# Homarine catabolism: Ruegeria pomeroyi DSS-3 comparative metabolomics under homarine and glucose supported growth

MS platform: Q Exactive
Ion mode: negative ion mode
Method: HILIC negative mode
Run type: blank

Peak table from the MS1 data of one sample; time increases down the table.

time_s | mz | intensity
734 | 394.8584 | 4.4e4
735 | 61.0356 | 1.1e5
735 | 354.8659 | 7.8e4
735 | 117.9275 | 3.1e4
735 | 82.9597 | 4.4e4
735 | 256.9141 | 4.2e4
735 | 274.8804 | 4.2e4
737 | 139.9745 | 3.6e4
738 | 234.9322 | 1.5e5
738 | 134.9720 | 9.7e4
738 | 61.0044 | 6.2e4
738 | 67.0288 | 5.7e4
738 | 69.0081 | 5.6e4
738 | 152.0455 | 4.3e4
739 | 332.8840 | 1.2e5
739 | 149.0458 | 7.7e4
739 | 144.0556 | 7.2e4
739 | 195.9388 | 6.1e4
739 | 61.0259 | 6.0e4
740 | 300.9041 | 9.8e4
740 | 95.0238 | 9.9e4
740 | 166.0613 | 6.6e4
740 | 322.8859 | 6.2e4
740 | 235.1210 | 5.8e4
740 | 108.0554 | 5.2e4
740 | 176.9284 | 4.9e4
740 | 190.0727 | 4.9e4
740 | 336.8987 | 4.6e4
740 | 116.0243 | 4.6e4
743 | 77.0533 | 3.0e5
743 | 102.0263 | 9.9e4
743 | 108.0191 | 6.8e4
743 | 146.0713 | 6.6e4
743 | 295.0095 | 4.1e4
743 | 110.0429 | 3.4e4
744 | 129.0181 | 4.5e4
744 | 84.9894 | 4.2e4
744 | 120.0370 | 9.0e4
744 | 216.9213 | 7.1e4
744 | 216.0884 | 4.4e4
745 | 61.0036 | 6.5e4
747 | 171.1382 | 6.0e4
748 | 140.9850 | 4.7e4
748 | 175.9534 | 4.1e4
748 | 227.2013 | 3.6e4
748 | 175.0242 | 3.4e4
748 | 150.9371 | 3.3e4
749 | 192.9973 | 1.0e5
749 | 101.0231 | 9.7e4
749 | 170.0088 | 7.2e4
749 | 117.9275 | 3.5e4
749 | 221.1542 | 3.3e4
749 | 173.0105 | 3.2e4
749 | 204.9127 | 5.8e4
749 | 195.9051 | 5.1e4
749 | 127.0502 | 5.0e4
749 | 232.9902 | 4.5e4
749 | 146.0237 | 3.1e4
750 | 228.9149 | 4.5e4
750 | 133.0395 | 4.3e4
750 | 268.9079 | 4.0e4
750 | 218.9630 | 3.9e4
752 | 131.0352 | 1.7e5
752 | 157.0509 | 1.6e5
752 | 90.0085 | 7.0e4
752 | 121.0395 | 6.6e4
752 | 195.0292 | 6.2e4
752 | 160.0507 | 4.3e4
752 | 119.0603 | 3.9e4
752 | 94.0285 | 3.6e4
752 | 256.9143 | 3.3e4
752 | 119.0239 | 2.9e4
753 | 61.0165 | 1.2e5
753 | 145.0132 | 1.0e5
753 | 163.0239 | 6.6e4
753 | 135.0553 | 3.0e4
754 | 161.0824 | 3.2e4
755 | 61.0268 | 3.6e4
757 | 177.0398 | 4.6e4
759 | 84.9894 | 3.2e4
759 | 239.1399 | 3.1e4
759 | 549.0974 | 2.9e4
759 | 210.0589 | 5.0e4
760 | 61.0169 | 1.3e5
760 | 227.3284 | 4.6e4
760 | 129.0295 | 4.6e4
760 | 140.9850 | 4.2e4
760 | 88.9868 | 4.1e4
762 | 375.1310 | 3.1e5
762 | 389.1260 | 1.6e5
762 | 355.1535 | 9.3e4
762 | 399.1545 | 7.4e4
762 | 161.0082 | 5.8e4
762 | 391.1229 | 6.0e4
762 | 397.1129 | 5.7e4
762 | 132.0291 | 4.1e4
762 | 351.1424 | 4.0e4
762 | 123.0188 | 4.0e4
762 | 415.1414 | 4.0e4
763 | 145.0510 | 2.8e5
763 | 92.0242 | 2.1e5
763 | 136.0505 | 2.1e5
763 | 65.0132 | 2.0e5
763 | 148.0506 | 1.9e5
763 | 134.0348 | 1.6e5
763 | 163.0616 | 1.4e5
763 | 107.0238 | 1.0e5
763 | 111.0551 | 9.6e4
763 | 108.0190 | 7.9e4
763 | 459.1136 | 7.4e4
763 | 173.0823 | 6.0e4
763 | 67.0289 | 5.5e4
763 | 165.0772 | 4.9e4
763 | 152.0456 | 4.2e4
763 | 112.0140 | 4.0e4
763 | 94.0285 | 3.4e4
764 | 416.1446 | 2.5e5
764 | 473.0829 | 7.5e4
764 | 481.0955 | 5.7e4
764 | 374.1278 | 5.2e4
764 | 96.0554 | 4.7e4
764 | 190.0728 | 3.4e4
765 | 61.0256 | 5.4e4
765 | 115.0056 | 4.9e4
765 | 227.3310 | 4.4e4
765 | 72.0078 | 4.1e4
765 | 157.0111 | 4.0e4
765 | 139.0502 | 3.5e4
765 | 146.0238 | 3.2e4
766 | 185.0027 | 3.9e4
766 | 128.0090 | 3.1e4
767 | 100.9843 | 1.8e5
767 | 160.0508 | 3.9e4
767 | 216.0884 | 2.9e4
769 | 134.0713 | 4.3e4
769 | 126.0297 | 3.4e4
770 | 227.2013 | 3.0e4
771 | 90.9700 | 3.3e5
771 | 61.0164 | 2.2e5
771 | 175.0239 | 9.3e4
771 | 160.9484 | 4.1e4
771 | 176.9284 | 3.4e4
772 | 163.0238 | 3.8e4
773 | 103.0024 | 1.9e5
773 | 133.0589 | 4.4e4
773 | 238.8884 | 3.0e4
774 | 121.0283 | 2.3e5
774 | 181.0135 | 5.5e4
774 | 354.8658 | 4.5e4
774 | 107.0369 | 3.5e4
776 | 115.0024 | 1.1e5
777 | 221.1543 | 4.5e4
777 | 61.0042 | 3.9e4
778 | 150.9371 | 3.5e4
779 | 222.9144 | 8.3e4
779 | 144.9744 | 7.3e4
781 | 121.0395 | 6.2e4
781 | 172.0619 | 4.1e4
781 | 173.0459 | 4.0e4
782 | 157.0509 | 1.0e5
782 | 162.0663 | 7.4e4
782 | 189.0773 | 7.1e4
782 | 190.0728 | 3.6e4
782 | 119.0238 | 3.3e4
783 | 61.0165 | 1.5e5
783 | 198.0778 | 5.2e4
783 | 187.0617 | 4.0e4
784 | 228.9314 | 1.1e5
784 | 134.0165 | 5.3e4
784 | 108.0554 | 4.4e4
784 | 210.0779 | 4.0e4
784 | 152.0456 | 3.9e4
784 | 150.0299 | 3.6e4
784 | 310.8778 | 3.1e4
785 | 84.9894 | 4.1e4
785 | 132.8667 | 3.9e4
786 | 66.0085 | 1.3e5
786 | 175.0617 | 9.4e4
786 | 159.0666 | 9.2e4
786 | 149.0458 | 5.7e4
786 | 199.1698 | 4.8e4
786 | 123.0188 | 4.5e4
786 | 139.0501 | 4.0e4
786 | 164.0820 | 3.8e4
786 | 110.0429 | 3.5e4
787 | 97.0394 | 8.0e4
787 | 262.9074 | 5.6e4
787 | 158.0461 | 3.0e4
788 | 145.0510 | 2.8e5
788 | 92.0241 | 1.6e5
788 | 171.0667 | 1.3e5
788 | 123.0551 | 1.3e5
788 | 107.0431 | 1.1e5
788 | 152.9853 | 7.0e4
788 | 146.0713 | 6.1e4
788 | 161.0823 | 5.0e4
788 | 116.0242 | 4.3e4
788 | 139.9744 | 4.0e4
788 | 164.0456 | 4.0e4
788 | 94.0285 | 3.8e4
788 | 134.0712 | 3.8e4
788 | 138.0297 | 3.6e4
788 | 129.0545 | 3.4e4
788 | 89.0132 | 3.0e4
788 | 84.0271 | 2.9e4
789 | 138.0662 | 8.1e4
789 | 135.0552 | 3.7e4
789 | 268.9078 | 3.4e4
792 | 300.9040 | 8.9e4
792 | 103.9976 | 6.3e4
792 | 322.8859 | 4.9e4
792 | 116.0341 | 4.3e4
792 | 173.9608 | 3.4e4
793 | 204.9127 | 7.2e4
793 | 473.2824 | 3.7e4
793 | 227.2012 | 3.1e4
794 | 140.9645 | 4.1e4
795 | 61.0164 | 1.1e5
795 | 198.0777 | 3.3e4
797 | 121.0432 | 3.1e5
797 | 112.9980 | 2.8e5
797 | 121.0507 | 2.5e5
797 | 105.9346 | 2.5e5
797 | 136.0504 | 2.0e5
797 | 122.0348 | 1.7e5
797 | 117.9274 | 1.1e5
797 | 72.9918 | 1.0e5
797 | 112.0140 | 8.4e4
797 | 128.0089 | 7.5e4
797 | 93.0081 | 7.2e4
797 | 87.0187 | 6.9e4
797 | 84.0190 | 6.6e4
797 | 90.0084 | 6.1e4
797 | 156.9954 | 5.5e4
797 | 146.0348 | 4.9e4
797 | 225.0890 | 4.1e4
797 | 119.0239 | 4.0e4
797 | 160.0507 | 3.6e4
797 | 195.9052 | 3.5e4
797 | 108.0554 | 3.3e4
797 | 110.0234 | 3.2e4
797 | 202.0730 | 3.0e4
799 | 162.9591 | 1.6e5
799 | 176.9285 | 4.2e4
799 | 68.9944 | 3.1e4
800 | 166.9565 | 8.9e4
800 | 61.0172 | 7.3e4
801 | 182.9306 | 3.7e4
802 | 244.9056 | 6.2e4
804 | 74.9925 | 8.0e4
804 | 316.8783 | 4.1e4
804 | 256.9142 | 3.5e4
805 | 228.9150 | 4.4e4
805 | 336.8987 | 3.7e4
806 | 221.1543 | 3.9e4
806 | 140.9645 | 3.4e4
807 | 310.8776 | 3.0e4
808 | 268.9078 | 3.5e4
808 | 473.2826 | 3.4e4
808 | 238.8884 | 3.1e4
809 | 188.9386 | 9.8e4
811 | 122.9664 | 1.0e5
812 | 210.0589 | 5.4e4
812 | 246.9295 | 3.3e4
814 | 96.9684 | 1.9e5
814 | 118.9408 | 5.5e4
814 | 182.9306 | 3.5e4
815 | 389.0179 | 6.1e4
815 | 171.1381 | 4.4e4
815 | 227.3278 | 3.1e4
816 | 61.0027 | 7.1e4
816 | 61.0040 | 4.9e4
816 | 157.0111 | 4.1e4
816 | 411.0000 | 3.5e4
817 | 101.0343 | 3.1e4
818 | 61.0166 | 1.4e5
818 | 61.0268 | 3.6e4
819 | 214.0797 | 7.4e4
820 | 213.0734 | 8.9e4
820 | 78.9176 | 4.6e4
820 | 128.0090 | 3.0e4
821 | 228.0695 | 3.1e4
822 | 96.9588 | 3.4e5
822 | 200.9856 | 1.1e5
822 | 354.8660 | 3.4e4
823 | 239.1399 | 3.3e4
825 | 178.9331 | 4.0e4
825 | 193.9725 | 3.6e4
825 | 227.2014 | 3.2e4
827 | 149.0081 | 1.4e5
827 | 180.9573 | 4.6e4
827 | 246.9295 | 3.1e4
827 | 150.0299 | 3.0e4
828 | 284.2676 | 5.8e4
828 | 294.9036 | 4.0e4
828 | 61.0042 | 3.4e4
828 | 258.9212 | 2.9e4
830 | 158.0462 | 3.0e4
831 | 124.0504 | 1.0e5
831 | 138.0661 | 8.4e4
831 | 108.0191 | 7.7e4
831 | 177.0773 | 6.4e4
831 | 172.0620 | 4.8e4
831 | 119.0239 | 4.7e4
831 | 146.0349 | 4.5e4
831 | 133.0395 | 4.3e4
831 | 84.0191 | 3.5e4
831 | 138.9404 | 3.1e4
832 | 66.0085 | 7.9e4
832 | 187.0617 | 3.8e4
832 | 116.0242 | 3.7e4
832 | 133.0589 | 3.6e4
833 | 198.0778 | 5.3e4
833 | 160.0507 | 4.4e4
833 | 127.0501 | 4.0e4
833 | 164.0820 | 3.8e4
833 | 183.0668 | 3.2e4
835 | 116.9583 | 3.6e4
837 | 224.9059 | 6.9e4
837 | 125.0345 | 6.7e4
837 | 274.8969 | 5.1e4
837 | 314.8891 | 4.6e4
837 | 94.0285 | 4.2e4
837 | 173.0458 | 3.2e4
838 | 192.9095 | 5.3e4
838 | 78.9577 | 5.2e4
838 | 202.0729 | 3.6e4
839 | 158.9336 | 1.0e5
839 | 260.8732 | 7.0e4
839 | 236.9116 | 5.5e4
840 | 238.8911 | 1.0e5
840 | 95.9749 | 5.7e4
840 | 271.9247 | 5.2e4
840 | 203.0557 | 3.4e4
841 | 117.9275 | 4.5e4
842 | 336.8586 | 1.5e5
842 | 348.9027 | 8.8e4
842 | 146.0713 | 6.3e4
842 | 272.9219 | 6.2e4
843 | 409.0010 | 2.1e5
843 | 61.0053 | 4.8e4
844 | 175.9361 | 1.3e5
844 | 528.9506 | 9.2e4
845 | 65.9972 | 1.3e5
845 | 107.0238 | 1.3e5
845 | 176.9327 | 1.3e5
845 | 492.8793 | 8.4e4
845 | 684.9704 | 6.4e4
845 | 648.8994 | 6.0e4
845 | 314.8648 | 5.1e4
846 | 72.0078 | 6.6e4
847 | 97.9787 | 1.6e5
847 | 90.0085 | 1.1e5
847 | 139.9729 | 9.2e4
847 | 93.0082 | 8.8e4
847 | 147.0665 | 7.6e4
847 | 470.8968 | 5.8e4
848 | 142.9721 | 2.9e5
849 | 138.0186 | 8.5e4
850 | 61.0358 | 1.3e5
850 | 143.1067 | 1.1e5
850 | 117.0181 | 1.1e5
850 | 87.0075 | 7.9e4
851 | 61.0158 | 2.2e5
852 | 134.0349 | 3.3e5
852 | 105.0446 | 2.9e5
852 | 96.9083 | 2.2e5
852 | 122.0348 | 1.6e5
852 | 189.0773 | 1.3e5
853 | 84.0078 | 1.5e5
854 | 330.8418 | 2.9e5
854 | 213.0727 | 2.1e5
855 | 120.0555 | 3.4e5
855 | 61.1148 | 3.4e5
855 | 236.8833 | 2.9e5
855 | 136.0505 | 2.4e5
855 | 150.0663 | 1.6e5
856 | 218.9048 | 2.1e5
856 | 232.8829 | 1.9e5
856 | 81.9518 | 1.7e5
857 | 100.9589 | 3.1e5
857 | 148.0506 | 2.9e5
857 | 96.7120 | 2.4e5
857 | 61.0165 | 2.0e5
857 | 74.0234 | 1.9e5
858 | 227.3299 | 2.6e5
858 | 95.9509 | 1.7e5
859 | 314.8770 | 3.4e5
859 | 61.0358 | 2.0e5
859 | 128.0341 | 2.3e5
860 | 96.9834 | 1.1e5
861 | 152.9166 | 2.1e5
861 | 86.0234 | 1.9e5
862 | 123.0551 | 2.2e5
862 | 87.0439 | 1.2e5
864 | 82.0398 | 2.0e5
864 | 107.0431 | 1.4e5
864 | 78.9656 | 8.2e4
865 | 215.0737 | 1.0e5
865 | 218.9049 | 6.9e4
